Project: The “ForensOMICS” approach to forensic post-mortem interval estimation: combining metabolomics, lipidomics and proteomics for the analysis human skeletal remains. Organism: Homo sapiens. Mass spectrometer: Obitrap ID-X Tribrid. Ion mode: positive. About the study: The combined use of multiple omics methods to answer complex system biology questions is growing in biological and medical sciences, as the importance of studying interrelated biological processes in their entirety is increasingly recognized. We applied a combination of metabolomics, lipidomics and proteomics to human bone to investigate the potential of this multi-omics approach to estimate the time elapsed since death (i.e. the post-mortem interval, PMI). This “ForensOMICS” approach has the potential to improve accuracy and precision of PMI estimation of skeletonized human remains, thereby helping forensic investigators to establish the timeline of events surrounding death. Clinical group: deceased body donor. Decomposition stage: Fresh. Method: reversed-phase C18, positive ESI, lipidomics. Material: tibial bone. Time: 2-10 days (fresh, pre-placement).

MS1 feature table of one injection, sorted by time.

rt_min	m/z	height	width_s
3.87	810.611	2.3e6	12
3.87	814.642	2.2e6	11
3.87	691.513	2.1e6	8
3.87	1001.729	2.1e6	9
3.87	815.566	2.1e6	6
3.87	642.532	2.0e6	9
3.87	975.716	1.9e6	7
3.87	843.595	1.9e6	6
3.87	551.394	1.8e6	6
3.87	999.713	1.8e6	2
3.87	817.581	1.8e6	8
3.87	1017.723	1.7e6	6
3.87	998.787	1.7e6	11
3.87	833.576	1.7e6	8
3.87	690.500	1.4e6	11
3.87	443.336	1.4e6	6
3.87	1019.739	1.3e6	9
3.87	964.711	1.3e6	8
3.87	991.712	1.3e6	8
3.87	776.577	1.3e6	12
3.87	1010.750	1.3e6	15
3.87	1015.708	1.2e6	2
3.87	983.719	1.2e6	8
3.87	663.482	1.1e6	7
3.87	531.388	1.1e6	7
3.87	973.698	1.1e6	2
3.87	473.347	1.1e6	2
3.87	429.320	1.1e6	5
3.87	455.373	1.1e6	2
3.87	997.698	1.1e6	2
3.87	649.503	1.0e6	9
3.87	813.629	1.0e6	16
3.87	997.775	9.9e5	16
3.87	399.310	9.9e5	6
3.87	669.472	9.5e5	8
3.87	967.728	9.3e5	13
3.87	841.581	9.3e5	9
3.87	687.482	9.2e5	9
3.87	661.467	9.1e5	12
3.87	989.691	8.9e5	10
3.87	784.594	8.6e5	13
3.87	1033.718	8.5e5	8
3.87	827.645	8.3e5	9
3.87	1009.739	7.7e5	20
3.87	957.703	7.5e5	12
3.87	831.640	7.4e5	13
3.87	857.576	7.3e5	6
3.87	969.744	7.2e5	16
3.87	517.373	7.1e5	8
3.87	869.655	6.8e5	11
3.87	995.681	6.7e5	7
3.87	853.623	6.7e5	14
3.87	981.774	6.5e5	18
3.87	871.632	6.4e5	12
3.87	546.438	6.4e5	8
3.87	664.517	6.3e5	13
3.87	863.621	6.3e5	5
3.87	675.518	6.2e5	15
3.87	731.547	6.1e5	5
3.87	802.600	6.1e5	7
3.87	980.698	6.1e5	7
3.87	890.640	5.9e5	3
3.87	914.693	5.9e5	14
3.87	788.613	5.8e5	2
3.87	941.712	5.7e5	15
3.87	829.581	5.7e5	6
3.87	713.499	5.7e5	3
3.87	888.625	5.6e5	9
3.87	945.661	5.6e5	15
3.87	798.567	5.4e5	12
3.87	787.535	5.4e5	6
3.87	839.568	5.4e5	7
3.88	839.645	1.3e6	18
3.90	433.390	6.1e5	6
3.91	401.343	2.0e6	4
3.91	823.658	1.4e6	4
3.91	966.724	1.0e6	19
3.91	643.535	9.2e5	10
3.91	772.551	7.6e5	8
3.91	881.655	5.9e5	13
3.92	685.569	8.0e5	6
3.95	684.565	3.1e6	5
3.95	670.563	3.0e6	8
3.95	838.641	2.8e6	16
3.95	882.668	1.7e6	31
3.95	836.626	1.6e6	21
3.95	656.511	1.5e6	12
3.95	712.573	1.3e6	14
3.95	864.658	1.3e6	11
3.95	868.688	1.3e6	8
3.95	842.671	1.3e6	8
3.95	1036.771	1.2e6	8
3.95	878.640	1.2e6	12
3.95	1022.787	1.1e6	11
3.95	920.687	9.8e5	4
3.95	692.548	9.4e5	12
3.95	1168.853	9.0e5	5
3.95	814.579	8.5e5	7
3.95	896.682	8.5e5	4
3.95	1038.782	7.6e5	6
